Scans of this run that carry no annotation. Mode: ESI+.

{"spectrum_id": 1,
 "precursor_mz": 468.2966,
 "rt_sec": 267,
 "peakList": [[89.057, 180], [103.076, 999], [104.080, 255], [117.091, 262], [129.089, 147], [133.090, 163], [148.100, 146], [161.117, 223], [177.111, 339], [218.101, 158], [219.141, 202], [221.066, 158], [235.164, 165], [239.162, 254], [242.166, 140], [297.170, 175], [311.215, 142], [318.115, 192], [329.889, 161], [344.881, 139], [403.245, 142], [408.850, 166], [431.020, 140], [431.233, 149], [440.837, 158], [451.094, 142], [456.879, 212], [459.770, 175]]}

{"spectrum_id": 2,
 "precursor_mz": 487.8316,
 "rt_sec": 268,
 "peakList": [[87.081, 231], [103.076, 999], [117.090, 581], [132.106, 263], [133.085, 460], [161.119, 248], [165.111, 250], [177.113, 518], [189.040, 191], [194.129, 206], [209.134, 301], [217.110, 212], [217.188, 206], [223.162, 204], [224.127, 204], [235.956, 176], [240.918, 227], [265.096, 223], [297.199, 299], [313.196, 221], [319.166, 180], [323.207, 195], [329.193, 185], [347.346, 225], [353.101, 208], [355.239, 290], [433.245, 286], [464.816, 263]]}

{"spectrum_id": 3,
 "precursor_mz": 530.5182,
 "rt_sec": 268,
 "peakList": [[101.084, 370], [117.092, 320], [131.092, 537], [147.101, 504], [151.082, 320], [177.131, 408], [191.122, 316], [231.140, 420], [273.851, 391], [276.965, 287], [308.956, 308], [321.841, 275], [333.825, 300], [337.340, 308], [359.927, 287], [404.840, 333], [423.858, 391], [432.850, 300], [438.347, 279], [448.269, 266], [498.962, 395], [498.995, 296], [500.496, 404], [503.319, 370], [507.505, 999], [518.991, 400], [524.841, 266], [525.291, 316]]}

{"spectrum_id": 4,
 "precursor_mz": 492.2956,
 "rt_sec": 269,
 "peakList": [[89.060, 140], [103.075, 501], [117.093, 159], [133.090, 180], [191.125, 249], [225.132, 223], [239.148, 153], [293.173, 148], [298.201, 202], [319.910, 168], [331.808, 159], [333.053, 166], [333.338, 225], [333.808, 172], [341.237, 144], [373.139, 157], [387.856, 150], [389.217, 150], [391.197, 178], [407.229, 152], [417.332, 153], [433.910, 185], [446.864, 144], [451.497, 198], [481.025, 144], [484.271, 166], [489.811, 309], [492.295, 999]]}

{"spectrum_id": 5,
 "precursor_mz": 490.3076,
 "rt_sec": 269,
 "peakList": [[103.075, 999], [117.089, 769], [133.087, 512], [134.088, 292], [151.086, 395], [161.121, 219], [173.063, 238], [178.115, 571], [199.099, 230], [209.125, 249], [232.121, 265], [263.885, 260], [271.816, 265], [283.172, 436], [297.192, 357], [299.174, 217], [340.237, 225], [374.818, 246], [377.234, 230], [412.063, 230], [420.808, 271], [430.335, 233], [438.505, 303], [452.839, 322], [454.293, 355], [475.809, 227], [481.269, 395], [488.513, 314]]}

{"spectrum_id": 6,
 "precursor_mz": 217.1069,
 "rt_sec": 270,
 "peakList": [[158.972, 62], [159.149, 97], [179.013, 70], [186.040, 77], [195.040, 22], [199.007, 44], [200.004, 156], [200.933, 65], [217.104, 999]]}

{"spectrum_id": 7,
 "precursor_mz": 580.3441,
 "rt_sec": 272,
 "peakList": [[101.023, 49], [103.076, 336], [147.098, 65], [158.093, 53], [173.100, 80], [177.113, 86], [185.072, 33], [246.150, 48], [265.171, 40], [272.168, 45], [299.183, 34], [303.911, 52], [314.839, 34], [357.084, 43], [360.365, 52], [422.518, 51], [426.832, 38], [433.253, 37], [464.458, 47], [479.242, 51], [547.303, 53], [565.263, 36], [565.530, 43], [569.055, 39], [577.327, 53], [577.875, 159], [578.354, 148], [580.341, 999]]}

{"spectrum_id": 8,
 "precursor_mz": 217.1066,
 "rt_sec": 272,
 "peakList": [[97.987, 46], [105.033, 170], [174.976, 116], [184.013, 145], [197.995, 105], [200.036, 202], [210.017, 63], [217.104, 999]]}

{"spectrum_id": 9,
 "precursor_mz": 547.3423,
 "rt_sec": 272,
 "peakList": [[89.058, 423], [117.095, 564], [147.103, 999], [157.089, 427], [158.097, 560], [173.103, 519], [186.124, 318], [217.126, 350], [237.124, 322], [245.152, 350], [257.132, 334], [275.145, 262], [286.217, 274], [291.189, 290], [297.181, 491], [342.169, 330], [368.872, 354], [371.236, 403], [389.300, 403], [398.724, 322], [421.378, 278], [445.798, 350], [478.256, 350], [496.286, 350], [514.776, 302], [523.956, 262], [526.992, 451], [545.343, 310]]}

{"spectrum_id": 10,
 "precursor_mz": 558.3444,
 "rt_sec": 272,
 "peakList": [[89.060, 999], [103.077, 715], [117.092, 252], [118.092, 195], [129.095, 222], [141.089, 273], [147.103, 273], [147.177, 316], [174.108, 222], [175.096, 182], [177.106, 311], [191.107, 262], [207.067, 217], [222.140, 228], [227.125, 246], [235.153, 447], [243.127, 356], [253.177, 340], [391.323, 195], [399.344, 195], [438.835, 273], [453.903, 279], [483.284, 230], [504.920, 228], [525.268, 254], [539.305, 294], [555.853, 372], [556.233, 268]]}

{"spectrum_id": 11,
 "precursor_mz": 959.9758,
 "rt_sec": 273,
 "peakList": [[162.066, 107], [219.140, 88], [277.172, 131], [311.828, 73], [352.781, 135], [382.895, 100], [408.105, 79], [454.088, 96], [486.151, 113], [495.920, 71], [502.661, 88], [503.322, 148], [522.196, 87], [546.255, 77], [572.792, 93], [588.852, 150], [600.994, 93], [614.423, 100], [668.305, 199], [684.807, 85], [820.645, 102], [838.301, 117], [839.414, 90], [858.878, 96], [946.946, 73], [956.500, 95], [957.994, 71], [959.962, 999]]}

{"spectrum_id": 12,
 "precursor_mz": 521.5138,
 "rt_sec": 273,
 "peakList": [[195.111, 184], [249.939, 134], [250.916, 221], [258.001, 178], [291.954, 180], [293.914, 128], [329.989, 227], [339.931, 132], [344.928, 191], [376.847, 145], [377.884, 143], [382.958, 141], [396.840, 136], [437.293, 205], [442.500, 209], [451.495, 369], [457.098, 162], [460.509, 187], [467.375, 221], [472.995, 171], [498.495, 999], [498.532, 371], [498.998, 266], [499.495, 128], [507.497, 448], [507.983, 145], [519.002, 132], [519.025, 132]]}

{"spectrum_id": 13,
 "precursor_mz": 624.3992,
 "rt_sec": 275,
 "peakList": [[151.080, 207], [165.066, 215], [191.128, 296], [227.926, 150], [277.091, 141], [289.068, 180], [290.936, 155], [293.820, 168], [301.168, 150], [309.706, 157], [315.853, 166], [334.205, 195], [349.815, 182], [369.303, 142], [395.986, 139], [397.234, 177], [398.846, 261], [430.326, 175], [441.266, 150], [453.030, 150], [520.777, 206], [540.009, 180], [540.784, 142], [599.017, 168], [603.818, 171], [621.901, 209], [622.021, 999], [622.397, 141]]}

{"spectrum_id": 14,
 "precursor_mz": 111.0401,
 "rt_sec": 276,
 "peakList": [[87.003, 727], [87.053, 58], [88.023, 800], [91.029, 596], [97.031, 450], [100.035, 999]]}

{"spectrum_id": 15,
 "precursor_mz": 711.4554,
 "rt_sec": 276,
 "peakList": [[91.068, 54], [103.077, 141], [133.092, 106], [161.120, 118], [175.094, 50], [179.127, 49], [215.102, 69], [240.110, 62], [294.172, 118], [305.209, 60], [316.188, 66], [399.969, 92], [421.306, 53], [468.351, 56], [472.262, 58], [487.100, 54], [501.735, 82], [512.773, 65], [518.307, 88], [533.318, 59], [567.321, 49], [584.210, 62], [602.888, 58], [636.680, 49], [643.046, 53], [708.508, 109], [709.936, 121], [711.449, 999]]}

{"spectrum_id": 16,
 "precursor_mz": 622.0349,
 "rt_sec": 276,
 "peakList": [[133.090, 886], [161.122, 851], [166.993, 626], [309.959, 765], [313.863, 843], [335.137, 816], [336.180, 660], [338.196, 626], [374.378, 617], [390.858, 869], [408.872, 686], [410.834, 730], [415.727, 808], [423.145, 617], [455.990, 851], [491.361, 573], [506.293, 582], [517.804, 938], [528.943, 738], [547.797, 686], [559.020, 721], [559.311, 565], [566.416, 660], [590.796, 721], [591.762, 999], [603.944, 591], [612.370, 608], [615.312, 982]]}

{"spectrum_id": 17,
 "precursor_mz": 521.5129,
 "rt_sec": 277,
 "peakList": [[103.076, 860], [133.085, 209], [147.107, 328], [204.995, 253], [221.095, 207], [224.132, 311], [229.107, 241], [265.129, 280], [291.946, 340], [312.977, 258], [356.711, 219], [373.231, 219], [375.123, 219], [380.151, 243], [384.657, 241], [386.475, 265], [395.483, 394], [428.164, 314], [438.964, 241], [449.231, 238], [453.960, 238], [465.047, 396], [498.488, 705], [499.318, 207], [507.499, 999], [507.996, 289], [510.002, 236], [519.496, 425]]}

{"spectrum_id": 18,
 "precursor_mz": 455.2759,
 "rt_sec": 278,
 "peakList": [[103.073, 278], [105.089, 133], [133.089, 160], [140.012, 124], [147.107, 200], [161.120, 278], [175.131, 170], [216.887, 119], [248.124, 130], [282.171, 154], [309.871, 122], [310.861, 159], [320.879, 129], [325.221, 121], [329.194, 267], [343.209, 133], [355.215, 121], [373.220, 129], [377.206, 129], [387.235, 124], [387.868, 214], [392.922, 152], [415.363, 167], [439.284, 129], [452.767, 338], [453.269, 251], [453.775, 129], [455.279, 999]]}

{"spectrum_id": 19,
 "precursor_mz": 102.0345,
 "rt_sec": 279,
 "peakList": [[84.961, 120], [88.024, 321], [90.524, 372], [97.028, 387], [97.593, 32], [99.531, 999]]}

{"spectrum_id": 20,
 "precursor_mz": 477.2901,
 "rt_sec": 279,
 "peakList": [[103.076, 172], [107.067, 79], [117.097, 72], [121.083, 64], [131.108, 79], [133.089, 95], [143.109, 66], [145.082, 70], [147.100, 123], [162.058, 83], [175.116, 61], [202.119, 126], [203.056, 61], [225.163, 61], [268.188, 61], [283.181, 54], [304.872, 56], [336.828, 69], [403.222, 86], [424.313, 72], [433.251, 146], [434.789, 79], [450.159, 79], [474.300, 77], [474.772, 69], [474.806, 59], [475.271, 131], [477.288, 999]]}

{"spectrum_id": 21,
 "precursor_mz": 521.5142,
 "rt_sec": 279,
 "peakList": [[103.078, 189], [117.096, 259], [129.090, 167], [147.101, 261], [158.091, 401], [165.102, 174], [180.104, 163], [187.112, 163], [191.127, 198], [193.108, 154], [224.130, 155], [247.885, 196], [247.938, 168], [265.172, 269], [271.147, 168], [387.842, 161], [421.250, 174], [454.806, 199], [469.134, 151], [498.490, 697], [498.991, 250], [507.495, 999], [507.999, 215], [518.331, 240], [518.834, 182], [519.281, 157], [519.333, 497], [519.833, 486]]}

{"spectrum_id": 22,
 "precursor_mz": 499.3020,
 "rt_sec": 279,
 "peakList": [[89.060, 66], [103.081, 51], [117.093, 70], [133.091, 37], [147.103, 90], [158.091, 33], [161.115, 40], [169.082, 33], [173.123, 39], [177.114, 33], [180.106, 44], [194.148, 34], [197.112, 38], [199.100, 39], [213.168, 50], [297.203, 34], [378.234, 37], [410.838, 40], [419.238, 37], [440.807, 39], [466.976, 40], [477.056, 33], [483.021, 32], [496.288, 79], [496.781, 70], [496.815, 82], [497.290, 90], [499.300, 999]]}

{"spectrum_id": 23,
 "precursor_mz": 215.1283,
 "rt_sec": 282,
 "peakList": [[105.056, 999], [123.066, 63], [167.971, 173], [193.945, 201], [196.946, 134], [203.114, 307], [207.004, 156], [211.202, 149], [213.049, 179]]}

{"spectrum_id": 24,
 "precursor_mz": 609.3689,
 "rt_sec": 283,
 "peakList": [[89.058, 38], [103.075, 241], [103.094, 53], [117.089, 54], [133.086, 291], [143.099, 40], [147.102, 89], [151.084, 40], [159.097, 47], [161.117, 85], [177.116, 40], [191.134, 79], [209.137, 58], [233.063, 36], [237.137, 38], [253.169, 44], [293.900, 52], [311.207, 42], [389.850, 40], [475.277, 37], [513.753, 55], [533.330, 45], [559.811, 60], [604.371, 42], [606.352, 66], [606.882, 143], [607.384, 245], [609.365, 999]]}

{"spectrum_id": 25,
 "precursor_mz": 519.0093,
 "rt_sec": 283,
 "peakList": [[95.008, 202], [103.075, 319], [103.128, 166], [131.104, 196], [239.130, 161], [300.869, 295], [325.144, 166], [339.940, 224], [377.897, 174], [386.756, 246], [406.261, 238], [438.236, 169], [438.336, 232], [446.315, 174], [455.812, 264], [475.296, 230], [480.479, 163], [480.989, 174], [492.861, 190], [498.500, 305], [503.005, 226], [504.378, 248], [507.496, 999], [507.995, 529], [508.493, 329], [508.995, 165], [516.994, 190], [519.010, 331]]}

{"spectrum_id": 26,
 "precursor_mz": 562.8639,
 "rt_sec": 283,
 "peakList": [[103.076, 999], [117.091, 926], [129.102, 450], [147.104, 889], [161.120, 370], [163.112, 374], [174.975, 353], [175.131, 374], [189.143, 357], [196.109, 408], [209.139, 425], [251.151, 467], [290.891, 395], [291.109, 344], [292.236, 378], [308.901, 327], [308.920, 336], [316.851, 336], [367.231, 353], [390.896, 361], [415.213, 395], [417.692, 382], [435.986, 416], [438.918, 608], [458.008, 387], [524.777, 399], [561.323, 331], [562.856, 514]]}

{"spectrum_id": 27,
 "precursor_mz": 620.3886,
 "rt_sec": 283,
 "peakList": [[87.046, 199], [89.063, 266], [90.062, 192], [103.076, 914], [103.115, 196], [117.090, 678], [132.071, 160], [133.090, 298], [147.101, 999], [161.118, 440], [175.134, 251], [177.113, 460], [180.107, 186], [190.131, 156], [221.137, 228], [229.074, 161], [236.099, 176], [285.165, 170], [399.276, 174], [444.269, 248], [452.251, 163], [467.751, 179], [510.296, 165], [514.990, 156], [527.984, 168], [530.332, 158], [539.999, 207], [618.339, 463]]}

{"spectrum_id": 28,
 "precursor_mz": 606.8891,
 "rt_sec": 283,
 "peakList": [[103.075, 794], [117.092, 360], [147.101, 335], [161.117, 420], [165.102, 177], [177.111, 262], [183.056, 179], [184.080, 151], [196.114, 162], [199.099, 179], [205.147, 144], [231.144, 277], [279.197, 216], [307.217, 140], [326.007, 205], [344.857, 177], [359.868, 162], [375.202, 158], [382.274, 170], [395.845, 177], [423.877, 151], [454.937, 214], [479.494, 202], [526.102, 198], [546.362, 146], [602.617, 260], [604.948, 169], [606.885, 999]]}

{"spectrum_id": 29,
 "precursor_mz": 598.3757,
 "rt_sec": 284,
 "peakList": [[103.076, 681], [104.079, 546], [117.091, 991], [133.089, 423], [155.098, 478], [173.117, 381], [180.115, 461], [203.130, 440], [239.152, 360], [247.128, 415], [253.160, 381], [256.131, 542], [279.180, 377], [329.888, 999], [342.359, 419], [364.304, 385], [384.805, 398], [385.155, 343], [393.050, 517], [419.240, 372], [451.775, 453], [501.975, 368], [518.459, 390], [521.012, 423], [531.329, 343], [549.319, 364], [581.783, 364], [583.797, 364]]}

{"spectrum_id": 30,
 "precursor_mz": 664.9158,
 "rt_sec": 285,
 "peakList": [[103.076, 803], [117.094, 999], [122.085, 257], [128.083, 300], [133.090, 306], [147.102, 686], [177.115, 591], [189.043, 291], [195.114, 441], [309.715, 355], [330.216, 297], [355.190, 233], [359.863, 285], [371.215, 297], [374.214, 294], [447.867, 254], [488.811, 230], [491.279, 337], [512.839, 297], [527.272, 245], [532.817, 313], [552.357, 245], [605.781, 291], [605.981, 279], [618.807, 267], [621.232, 303], [621.483, 401], [632.883, 398]]}

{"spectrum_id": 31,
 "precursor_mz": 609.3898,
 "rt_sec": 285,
 "peakList": [[89.060, 999], [133.090, 560], [133.129, 633], [147.103, 497], [162.093, 361], [190.087, 528], [231.133, 371], [253.163, 586], [254.170, 403], [255.210, 695], [257.134, 387], [260.889, 434], [314.852, 403], [324.989, 455], [329.391, 376], [378.036, 376], [389.220, 403], [389.348, 486], [434.767, 439], [440.820, 507], [443.150, 518], [470.973, 424], [500.874, 382], [544.912, 512], [557.249, 455], [566.790, 387], [606.345, 392], [606.863, 471]]}

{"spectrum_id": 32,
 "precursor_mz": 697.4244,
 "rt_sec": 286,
 "peakList": [[103.078, 999], [133.090, 492], [147.103, 540], [230.934, 353], [241.178, 465], [245.142, 433], [267.265, 417], [297.188, 572], [311.202, 540], [325.215, 401], [337.224, 363], [338.186, 427], [376.324, 641], [417.243, 401], [431.319, 470], [461.275, 385], [469.291, 406], [473.126, 342], [537.933, 481], [567.328, 438], [597.329, 449], [608.739, 502], [638.710, 353], [640.782, 395], [652.391, 433], [694.942, 935], [695.387, 615], [695.438, 973]]}

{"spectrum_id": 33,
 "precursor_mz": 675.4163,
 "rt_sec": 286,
 "peakList": [[89.064, 470], [103.081, 485], [129.085, 583], [131.106, 426], [133.090, 465], [141.979, 382], [147.098, 799], [175.097, 441], [177.112, 999], [255.071, 500], [256.902, 416], [279.174, 402], [365.145, 387], [372.725, 392], [422.329, 411], [424.838, 372], [459.293, 661], [481.350, 529], [539.765, 656], [544.233, 367], [559.780, 480], [573.362, 519], [590.349, 544], [671.384, 402], [672.922, 377], [673.286, 549], [673.402, 372], [673.443, 534]]}

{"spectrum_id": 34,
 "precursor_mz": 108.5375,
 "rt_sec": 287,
 "peakList": [[88.022, 910], [89.962, 999], [91.901, 267]]}

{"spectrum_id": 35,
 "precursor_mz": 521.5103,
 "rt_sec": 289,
 "peakList": [[103.078, 136], [147.105, 147], [173.026, 188], [177.113, 160], [229.920, 280], [251.101, 165], [269.187, 154], [276.899, 136], [313.842, 213], [317.937, 132], [360.866, 142], [377.160, 139], [377.886, 200], [384.833, 160], [404.489, 175], [424.072, 162], [424.484, 141], [427.854, 198], [453.920, 141], [464.021, 164], [489.899, 222], [498.494, 584], [498.609, 160], [506.325, 149], [507.498, 999], [508.012, 299], [508.518, 144], [519.003, 293]]}

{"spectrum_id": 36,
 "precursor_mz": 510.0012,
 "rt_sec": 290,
 "peakList": [[97.065, 151], [102.064, 183], [103.076, 161], [125.126, 233], [171.008, 126], [229.920, 208], [240.204, 161], [245.936, 132], [247.001, 151], [290.903, 142], [319.937, 213], [330.963, 132], [411.933, 161], [436.780, 124], [442.497, 136], [446.848, 127], [460.195, 127], [471.297, 136], [490.877, 196], [498.497, 235], [498.558, 153], [499.476, 176], [499.814, 166], [506.819, 466], [507.308, 292], [507.499, 999], [507.813, 194], [508.002, 427]]}

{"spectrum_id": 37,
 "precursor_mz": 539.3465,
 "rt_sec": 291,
 "peakList": [[89.060, 252], [90.062, 205], [99.082, 311], [101.058, 352], [103.073, 999], [117.091, 342], [127.078, 207], [129.090, 217], [133.084, 287], [147.104, 459], [148.106, 221], [161.117, 397], [165.109, 260], [173.117, 268], [177.116, 473], [191.128, 682], [205.146, 399], [249.171, 454], [279.184, 254], [284.861, 209], [355.235, 227], [458.969, 188], [480.792, 299], [507.498, 643], [510.286, 195], [519.325, 223], [520.594, 225], [537.293, 369]]}

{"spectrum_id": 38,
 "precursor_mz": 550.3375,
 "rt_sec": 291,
 "peakList": [[103.078, 75], [117.092, 123], [131.111, 24], [147.104, 36], [155.094, 29], [161.119, 57], [177.117, 30], [187.038, 40], [202.121, 29], [209.127, 25], [221.129, 26], [277.105, 28], [301.161, 26], [312.999, 31], [363.209, 27], [391.802, 29], [420.195, 24], [435.829, 27], [497.066, 25], [497.944, 36], [519.494, 42], [528.996, 27], [531.289, 27], [536.005, 27], [547.333, 24], [547.855, 96], [548.357, 91], [550.331, 999]]}

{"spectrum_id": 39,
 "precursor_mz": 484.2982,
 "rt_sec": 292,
 "peakList": [[85.063, 51], [103.074, 275], [117.088, 92], [133.091, 68], [147.100, 158], [154.107, 66], [159.100, 51], [161.118, 68], [184.120, 70], [191.129, 60], [195.126, 57], [209.120, 49], [248.130, 59], [333.233, 57], [341.961, 55], [350.980, 49], [353.779, 72], [355.078, 49], [376.874, 66], [392.845, 58], [417.274, 52], [449.833, 57], [452.537, 64], [466.844, 55], [467.379, 53], [481.282, 84], [481.782, 92], [484.292, 999]]}

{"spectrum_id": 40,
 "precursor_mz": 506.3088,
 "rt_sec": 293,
 "peakList": [[103.076, 380], [104.081, 77], [117.090, 91], [133.084, 111], [177.115, 73], [180.101, 49], [238.149, 82], [238.949, 50], [239.146, 49], [253.158, 63], [266.845, 61], [267.173, 54], [315.181, 81], [342.927, 54], [360.372, 52], [371.117, 49], [379.875, 51], [447.832, 49], [449.928, 73], [452.778, 52], [503.296, 59], [503.792, 110], [503.838, 144], [504.294, 89], [504.336, 84], [506.305, 999]]}

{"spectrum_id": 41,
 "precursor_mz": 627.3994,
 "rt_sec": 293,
 "peakList": [[89.058, 250], [103.076, 999], [117.090, 542], [133.084, 304], [135.100, 99], [143.105, 151], [147.100, 982], [161.119, 120], [165.113, 99], [177.118, 277], [194.122, 106], [199.153, 85], [219.159, 87], [220.163, 97], [235.161, 176], [267.180, 207], [301.159, 87], [319.192, 94], [320.673, 100], [397.240, 89], [417.245, 154], [447.258, 163], [512.436, 116], [538.328, 143], [553.316, 87], [594.860, 158], [625.345, 191], [625.839, 109]]}

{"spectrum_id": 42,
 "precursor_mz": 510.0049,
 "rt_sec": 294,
 "peakList": [[89.060, 267], [101.059, 200], [103.075, 269], [117.093, 170], [118.108, 286], [129.097, 183], [131.071, 155], [133.089, 551], [147.102, 288], [177.112, 168], [199.124, 155], [232.113, 223], [247.940, 190], [250.069, 160], [283.184, 170], [330.385, 168], [446.846, 150], [448.267, 244], [463.703, 183], [469.308, 229], [471.801, 157], [498.489, 371], [502.594, 160], [506.808, 551], [506.952, 275], [507.305, 500], [507.494, 999], [507.999, 381]]}

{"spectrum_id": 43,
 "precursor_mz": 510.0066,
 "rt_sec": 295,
 "peakList": [[85.067, 190], [103.074, 385], [117.094, 399], [133.068, 188], [133.090, 197], [147.100, 452], [169.083, 250], [188.097, 239], [213.077, 158], [225.066, 160], [237.800, 239], [249.007, 180], [250.933, 203], [253.165, 158], [265.159, 194], [331.696, 192], [343.209, 170], [394.809, 194], [410.503, 209], [443.106, 235], [498.497, 706], [498.656, 184], [498.989, 162], [503.270, 192], [506.802, 211], [506.955, 182], [507.495, 999], [507.994, 299]]}

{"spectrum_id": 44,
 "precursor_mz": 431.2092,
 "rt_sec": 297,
 "peakList": [[111.035, 58], [129.054, 136], [133.066, 999], [134.068, 215], [166.093, 122], [199.095, 95], [211.133, 147], [222.140, 175], [251.075, 101], [279.115, 147], [297.130, 937], [298.137, 118], [300.847, 66], [307.899, 37], [316.256, 165], [317.841, 149], [320.897, 225], [332.846, 138], [384.825, 161], [387.669, 45], [400.881, 262], [402.849, 200], [415.259, 103], [417.001, 103], [423.763, 103], [429.170, 145], [429.242, 136]]}

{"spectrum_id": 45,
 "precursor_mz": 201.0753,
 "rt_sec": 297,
 "peakList": [[167.113, 107], [182.962, 106], [195.062, 82], [201.072, 999]]}

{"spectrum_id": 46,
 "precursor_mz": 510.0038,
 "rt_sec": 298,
 "peakList": [[108.063, 237], [172.105, 303], [227.026, 169], [229.938, 179], [247.935, 169], [317.939, 254], [319.937, 226], [372.211, 193], [377.865, 183], [424.477, 256], [426.846, 181], [442.476, 209], [445.322, 186], [451.495, 432], [462.987, 188], [478.307, 240], [489.520, 202], [490.542, 172], [498.494, 999], [498.601, 200], [498.992, 576], [501.010, 176], [501.794, 169], [506.790, 179], [506.833, 183], [507.505, 386], [508.008, 515], [508.160, 167]]}

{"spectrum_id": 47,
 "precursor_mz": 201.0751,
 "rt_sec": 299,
 "peakList": [[141.963, 88], [182.956, 129], [186.939, 62], [201.073, 999]]}

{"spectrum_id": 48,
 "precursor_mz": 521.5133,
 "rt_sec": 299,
 "peakList": [[105.072, 221], [168.976, 173], [175.099, 258], [191.952, 162], [247.932, 202], [289.074, 162], [326.802, 177], [342.901, 196], [351.092, 187], [391.814, 194], [395.987, 231], [405.869, 169], [426.873, 181], [428.803, 258], [453.955, 227], [455.133, 166], [456.793, 164], [472.986, 219], [489.481, 210], [498.498, 427], [498.992, 262], [499.495, 179], [507.495, 999], [508.003, 489], [511.023, 425], [511.999, 360], [519.293, 214], [519.999, 194]]}

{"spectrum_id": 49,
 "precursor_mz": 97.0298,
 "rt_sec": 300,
 "peakList": [[97.010, 999]]}

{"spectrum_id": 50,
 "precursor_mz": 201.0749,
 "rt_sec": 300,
 "peakList": [[102.092, 999], [159.962, 765], [176.969, 967]]}

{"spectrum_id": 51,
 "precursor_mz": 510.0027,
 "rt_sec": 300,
 "peakList": [[128.071, 225], [170.977, 180], [183.082, 214], [199.066, 169], [229.921, 150], [239.954, 154], [263.162, 156], [297.186, 206], [324.229, 165], [339.933, 141], [348.934, 171], [359.884, 244], [368.872, 201], [385.267, 176], [395.069, 176], [409.779, 255], [449.475, 163], [451.970, 242], [463.230, 144], [464.021, 257], [464.822, 163], [470.301, 152], [471.248, 144], [491.979, 163], [493.212, 184], [498.496, 856], [507.500, 999], [508.123, 141]]}

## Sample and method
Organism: Homo sapiens
Acquired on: maXis
Study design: Skin swabs from healthy women were analysed by LC-MS/MS to study chemical changes on facial skin relevant to a beauty product. Samples come from several skin sites (A and B series, sites 01-03) across panelists and plates, with blanks and a reference personal care product.
Sample: material: facial skin swab; clinical group: healthy; extract: ethanol-water 1:1; method: C18 reverse phase, ESI positive, maXis
Project: Shiseido skin samples
